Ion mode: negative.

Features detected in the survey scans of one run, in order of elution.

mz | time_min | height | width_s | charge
1007.792 | 16.86 | 3.1e1 | 8 | -
1269.951 | 16.86 | 2.8e1 | 6 | -
1164.883 | 16.86 | 2.3e1 | 4 | -
964.815 | 16.86 | 1.9e1 | 4 | -
711.511 | 16.87 | 6.9e1 | 5 | 1
1129.852 | 16.87 | 6.3e1 | 13 | -
699.507 | 16.87 | 6.1e1 | 4 | -
1109.876 | 16.87 | 5.3e1 | 3 | -
479.328 | 16.87 | 4.5e1 | 5 | 1
1225.919 | 16.87 | 4.0e1 | 9 | -
1239.900 | 16.87 | 3.5e1 | 10 | -
790.560 | 16.87 | 3.2e1 | 7 | -
1179.884 | 16.87 | 2.6e1 | 7 | -
1019.796 | 16.87 | 2.5e1 | 3 | -
681.515 | 16.87 | 2.1e1 | 6 | -
804.569 | 16.87 | 2.1e1 | 7 | -
879.607 | 16.87 | 1.3e1 | 5 | -
981.800 | 16.88 | 7.5e1 | 8 | 1
1011.809 | 16.88 | 5.5e1 | 8 | -
1034.793 | 16.88 | 4.9e1 | 12 | -
1150.865 | 16.88 | 4.8e1 | 16 | -
998.808 | 16.88 | 4.7e1 | 17 | -
763.584 | 16.88 | 4.6e1 | 23 | -
919.698 | 16.88 | 3.8e1 | 3 | -
1013.814 | 16.88 | 3.7e1 | 9 | -
930.694 | 16.88 | 2.9e1 | 10 | -
1077.807 | 16.88 | 2.7e1 | 6 | -
822.632 | 16.88 | 2.3e1 | 6 | -
1136.874 | 16.89 | 7.7e1 | 8 | -
760.631 | 16.89 | 2.2e1 | 4 | -
1130.875 | 16.90 | 4.8e1 | 5 | -
1104.852 | 16.90 | 3.9e1 | 6 | -
1240.896 | 16.90 | 3.3e1 | 7 | -
881.719 | 16.90 | 3.1e1 | 5 | -
1116.847 | 16.90 | 2.6e1 | 4 | -
701.512 | 16.90 | 2.5e1 | 6 | -
1152.906 | 16.90 | 2.0e1 | 5 | -
1045.812 | 16.90 | 1.8e1 | 4 | -
585.396 | 16.90 | 8.2e1 | 5 | -
1162.872 | 16.90 | 4.2e1 | 4 | -
1177.828 | 16.90 | 4.2e1 | 4 | -
1295.953 | 16.90 | 3.9e1 | 7 | -
557.382 | 16.90 | 3.3e1 | 5 | -
1225.889 | 16.90 | 3.2e1 | 5 | -
1138.867 | 16.90 | 3.1e1 | 7 | -
1158.839 | 16.90 | 3.0e1 | 4 | -
1179.857 | 16.90 | 2.9e1 | 12 | -
1153.837 | 16.90 | 2.7e1 | 4 | -
1227.901 | 16.90 | 2.6e1 | 6 | -
200.860 | 16.91 | 5.4e1 | 5 | -
1196.890 | 16.91 | 5.0e1 | 6 | -
1143.847 | 16.91 | 4.2e1 | 10 | -
1269.917 | 16.91 | 2.9e1 | 11 | -
913.692 | 16.91 | 2.0e1 | 3 | -
558.362 | 16.91 | 2.0e1 | 4 | -
667.520 | 16.91 | 1.7e1 | 3 | -
1251.926 | 16.91 | 1.4e1 | 4 | -
481.351 | 16.92 | 7.1e1 | 4 | -
670.520 | 16.92 | 5.7e1 | 16 | -
929.674 | 16.92 | 4.2e1 | 3 | -
1206.850 | 16.92 | 1.6e1 | 5 | -
1127.867 | 16.93 | 4.4e1 | 9 | -
1090.830 | 16.93 | 4.0e1 | 8 | -
1034.762 | 16.93 | 2.9e1 | 4 | -
1001.820 | 16.93 | 2.6e1 | 4 | -
1309.925 | 16.93 | 2.0e1 | 4 | -
906.693 | 16.93 | 1.8e1 | 4 | -
1123.879 | 16.94 | 5.2e1 | 6 | -
874.693 | 16.94 | 4.9e1 | 7 | -
899.684 | 16.94 | 3.1e1 | 4 | -
1115.840 | 16.94 | 2.9e1 | 3 | -
1065.784 | 16.94 | 2.6e1 | 7 | -
1170.871 | 16.94 | 1.9e1 | 4 | -
1226.907 | 16.95 | 3.0e1 | 9 | -
199.852 | 16.95 | 2.7e1 | 4 | -
1144.860 | 16.95 | 2.5e1 | 5 | -
996.750 | 16.95 | 1.6e1 | 5 | -
917.670 | 16.96 | 3.7e1 | 4 | -
479.340 | 16.96 | 3.7e1 | 3 | -
924.726 | 16.96 | 2.9e1 | 6 | -
693.547 | 16.96 | 2.3e1 | 5 | -
599.379 | 16.96 | 6.1e1 | 3 | 1
1000.810 | 16.96 | 6.0e1 | 3 | -
1035.795 | 16.96 | 2.8e1 | 4 | -
1075.810 | 16.96 | 1.9e1 | 3 | -
1052.758 | 16.97 | 1.8e1 | 5 | -
578.450 | 16.98 | 2.6e1 | 6 | -
656.519 | 16.98 | 1.9e1 | 2 | -
485.290 | 16.99 | 6.6e1 | 12 | -
836.520 | 16.99 | 3.3e1 | 3 | -
782.457 | 17.00 | 8.1e1 | 3 | -
277.220 | 17.00 | 7.5e1 | 4 | -
693.402 | 17.00 | 7.3e1 | 5 | -
653.370 | 17.00 | 6.7e1 | 4 | -
838.518 | 17.00 | 4.6e1 | 2 | -
833.500 | 17.00 | 4.6e1 | 3 | -
573.292 | 17.00 | 3.3e1 | 3 | -
1184.851 | 17.00 | 2.7e1 | 5 | -
759.625 | 17.00 | 2.4e1 | 5 | -
513.317 | 17.01 | 8.0e1 | 3 | -
835.532 | 17.01 | 7.4e1 | 3 | -
783.467 | 17.01 | 7.2e1 | 4 | 1
249.192 | 17.01 | 5.9e1 | 4 | -
980.572 | 17.01 | 4.8e1 | 3 | -
621.374 | 17.01 | 4.8e1 | 5 | -
764.371 | 17.01 | 4.7e1 | 4 | -
766.462 | 17.01 | 3.9e1 | 3 | -
983.777 | 17.01 | 2.8e1 | 7 | -
963.785 | 17.01 | 2.6e1 | 3 | -
655.372 | 17.01 | 7.6e1 | 3 | -
613.333 | 17.01 | 7.6e1 | 4 | -
819.497 | 17.01 | 6.7e1 | 5 | -
1227.911 | 17.01 | 2.8e1 | 9 | -
986.803 | 17.02 | 3.3e1 | 8 | -
1283.953 | 17.02 | 2.7e1 | 5 | -
929.681 | 17.03 | 6.7e1 | 7 | -
1267.932 | 17.03 | 4.8e1 | 11 | -
1352.004 | 17.03 | 4.4e1 | 3 | -
1253.895 | 17.03 | 4.0e1 | 7 | -
1241.915 | 17.03 | 3.5e1 | 7 | 1
883.669 | 17.03 | 2.7e1 | 4 | -
1102.838 | 17.04 | 7.1e1 | 11 | 1
1197.912 | 17.04 | 6.9e1 | 11 | -
574.442 | 17.04 | 6.8e1 | 4 | -
1118.872 | 17.04 | 6.2e1 | 9 | -
1013.796 | 17.04 | 5.3e1 | 3 | -
655.520 | 17.04 | 5.3e1 | 5 | -
1151.869 | 17.04 | 4.9e1 | 20 | -
1211.892 | 17.04 | 4.4e1 | 5 | -
875.698 | 17.04 | 3.9e1 | 5 | -
1100.847 | 17.04 | 3.2e1 | 6 | -
1078.791 | 17.04 | 3.2e1 | 5 | -
1169.860 | 17.04 | 3.0e1 | 5 | -
799.587 | 17.04 | 2.8e1 | 4 | -
964.796 | 17.04 | 2.8e1 | 5 | -
1048.787 | 17.04 | 2.6e1 | 11 | -
1025.822 | 17.04 | 2.2e1 | 6 | -
1195.882 | 17.05 | 8.1e1 | 6 | 1
929.692 | 17.05 | 7.2e1 | 10 | 1
1296.931 | 17.05 | 6.4e1 | 11 | -
1102.859 | 17.05 | 6.3e1 | 6 | -
101.935 | 17.05 | 6.0e1 | 52 | -
627.438 | 17.05 | 5.7e1 | 4 | -
1050.571 | 17.05 | 5.6e1 | 7 | -
1239.917 | 17.05 | 5.5e1 | 10 | -
1104.868 | 17.05 | 5.4e1 | 6 | -
909.749 | 17.05 | 5.0e1 | 5 | -
829.623 | 17.05 | 4.4e1 | 4 | -
713.520 | 17.05 | 4.3e1 | 6 | -
1226.885 | 17.05 | 4.1e1 | 9 | -
1035.791 | 17.05 | 4.1e1 | 3 | 1
1269.949 | 17.05 | 3.9e1 | 9 | -
1281.952 | 17.05 | 3.6e1 | 6 | 1
890.701 | 17.05 | 2.9e1 | 4 | -
1173.867 | 17.05 | 2.6e1 | 6 | -
1089.837 | 17.06 | 7.6e1 | 16 | 1
1295.947 | 17.06 | 6.5e1 | 6 | 1
1130.860 | 17.06 | 5.6e1 | 7 | -
627.450 | 17.06 | 5.0e1 | 16 | 1
763.599 | 17.06 | 4.1e1 | 4 | -
1198.958 | 17.06 | 3.8e1 | 9 | -
1175.876 | 17.06 | 3.5e1 | 5 | -
712.510 | 17.06 | 2.7e1 | 4 | -
900.659 | 17.06 | 2.4e1 | 5 | -
945.679 | 17.06 | 2.2e1 | 8 | -
409.282 | 17.06 | 2.2e1 | 5 | -
872.687 | 17.06 | 2.1e1 | 8 | -
1000.822 | 17.07 | 8.2e1 | 40 | 1
998.577 | 17.07 | 7.2e1 | 5 | 1
870.507 | 17.07 | 5.7e1 | 9 | -
923.720 | 17.07 | 4.9e1 | 5 | -
1146.857 | 17.07 | 4.0e1 | 6 | -
1210.911 | 17.07 | 3.9e1 | 10 | -
1144.852 | 17.07 | 3.8e1 | 4 | -
963.795 | 17.07 | 3.5e1 | 5 | -
996.784 | 17.07 | 2.8e1 | 2 | -
847.623 | 17.07 | 2.7e1 | 6 | -
712.529 | 17.07 | 2.3e1 | 5 | -
200.863 | 17.07 | 5.3e1 | 3 | -
1127.863 | 17.07 | 4.4e1 | 5 | -
899.693 | 17.07 | 3.1e1 | 3 | -
1171.844 | 17.07 | 2.7e1 | 6 | -
993.790 | 17.08 | 4.3e1 | 4 | -
199.857 | 17.08 | 3.6e1 | 4 | -
925.235 | 17.08 | 2.8e1 | 4 | 1
1129.857 | 17.09 | 7.1e1 | 16 | -
144.928 | 17.09 | 4.8e1 | 20 | -
199.853 | 17.09 | 4.2e1 | 5 | -
423.332 | 17.09 | 2.8e1 | 4 | -
1132.871 | 17.10 | 4.1e1 | 3 | -
845.453 | 17.10 | 2.9e1 | 6 | -
325.189 | 17.10 | 2.8e1 | 4 | -
861.614 | 17.10 | 2.7e1 | 4 | -
829.466 | 17.11 | 6.2e1 | 6 | -
807.636 | 17.11 | 3.6e1 | 4 | -
1110.848 | 17.11 | 2.9e1 | 4 | -
613.450 | 17.12 | 3.9e1 | 4 | -
686.513 | 17.12 | 3.6e1 | 4 | -
993.772 | 17.12 | 3.5e1 | 2 | -
1099.828 | 17.12 | 3.1e1 | 4 | -
